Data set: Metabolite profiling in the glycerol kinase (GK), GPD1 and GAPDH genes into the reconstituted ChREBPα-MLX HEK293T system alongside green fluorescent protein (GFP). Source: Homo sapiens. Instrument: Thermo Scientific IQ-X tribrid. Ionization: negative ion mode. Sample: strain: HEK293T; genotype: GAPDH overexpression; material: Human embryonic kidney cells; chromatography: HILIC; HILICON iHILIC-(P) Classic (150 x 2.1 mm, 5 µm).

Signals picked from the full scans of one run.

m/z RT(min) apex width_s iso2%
83.025 8.78 1.7e4 22 -
356.999 8.80 1.0e5 8 -
519.051 8.80 5.3e4 8 -
429.020 8.80 3.9e4 6 -
485.101 8.80 3.2e4 10 -
358.947 8.80 2.6e4 6 -
338.988 8.80 2.5e4 8 -
268.916 8.80 2.0e4 8 -
158.082 8.83 1.5e5 10 -
202.072 8.83 1.3e5 13 -
228.051 8.83 1.1e5 13 -
383.113 8.83 1.1e5 8 -
102.056 8.83 5.0e4 16 -
140.072 8.83 1.2e4 14 -
226.996 8.86 5.9e4 8 -
225.985 8.86 2.5e4 8 -
261.038 8.86 2.0e4 8 -
148.044 8.86 2.0e4 16 -
124.007 8.86 1.7e4 9 -
266.088 8.86 1.6e4 13 -
275.088 8.86 1.5e4 8 -
182.059 8.86 1.3e4 17 -
103.999 8.88 5.1e4 6 -
174.041 8.88 2.8e4 12 -
118.951 8.88 2.6e4 17 -
145.062 8.91 6.8e4 58 -
243.042 8.91 5.4e4 9 -
454.571 8.91 4.6e4 9 -
241.012 8.91 4.3e4 8 -
221.050 8.91 3.8e4 9 -
341.019 8.91 2.6e4 9 -
426.011 8.91 2.2e4 8 -
910.149 8.91 1.9e4 8 -
365.120 8.91 1.7e4 8 -
382.550 8.91 1.3e4 9 -
120.012 8.93 1.5e5 9 -
259.016 8.93 6.2e4 8 -
248.973 8.93 5.6e4 44 -
76.988 8.93 3.6e4 8 -
356.993 8.93 3.1e4 6 -
86.025 8.93 2.9e4 19 -
100.004 8.93 1.3e4 58 -
308.099 8.96 2.1e5 6 -
179.020 8.96 7.1e4 8 -
80.965 8.96 7.0e4 27 -
188.056 8.96 5.6e4 6 -
535.037 8.96 5.4e4 6 -
449.152 8.96 5.4e4 9 -
221.070 8.96 5.3e4 8 -
221.073 8.96 4.7e4 9 -
147.030 8.96 4.6e4 38 -
481.087 8.96 3.5e4 14 -
391.058 8.96 3.4e4 6 -
445.053 8.96 2.7e4 8 -
258.038 8.96 2.0e4 11 -
287.995 8.96 1.8e4 8 -
465.109 8.96 1.7e4 6 -
144.067 8.96 1.7e4 69 -
161.009 8.96 1.5e4 9 -
294.083 8.96 1.4e4 6 -
489.993 8.99 6.9e4 9 -
478.096 8.99 5.6e4 6 -
270.038 8.99 4.7e4 8 -
274.141 8.99 1.8e4 16 -
476.074 8.99 1.6e4 8 -
241.059 9.01 1.0e5 9 -
429.020 9.01 2.4e4 8 -
324.945 9.01 2.3e4 8 -
96.977 9.01 1.8e4 20 -
511.962 9.01 1.5e4 8 -
246.968 9.04 8.5e4 9 -
268.916 9.04 5.8e4 6 -
150.980 9.04 5.5e4 9 -
435.145 9.04 3.8e4 8 -
380.945 9.04 3.8e4 6 -
228.957 9.04 3.0e4 9 -
266.967 9.04 2.5e4 6 -
459.031 9.04 2.4e4 8 -
326.934 9.04 1.9e4 8 -
282.020 9.06 1.8e5 8 -
319.043 9.06 1.0e5 22 -
345.034 9.06 9.7e4 8 -
325.071 9.06 6.9e4 8 -
603.003 9.06 5.7e4 8 9
111.020 9.06 4.0e4 72 -
168.996 9.06 3.5e4 9 -
587.029 9.06 2.8e4 9 -
700.980 9.06 2.7e4 9 -
591.044 9.06 2.0e4 8 -
351.104 9.06 1.7e4 8 -
141.261 9.06 1.5e4 8 -
141.265 9.06 1.4e4 8 -
289.033 9.09 2.2e5 14 2
265.148 9.09 9.1e4 19 -
200.986 9.09 4.9e4 11 -
685.006 9.09 1.4e4 11 -
669.021 9.09 1.4e4 9 -
205.035 9.12 7.1e4 16 -
502.951 9.12 3.6e4 8 -
441.191 9.12 2.8e4 9 -
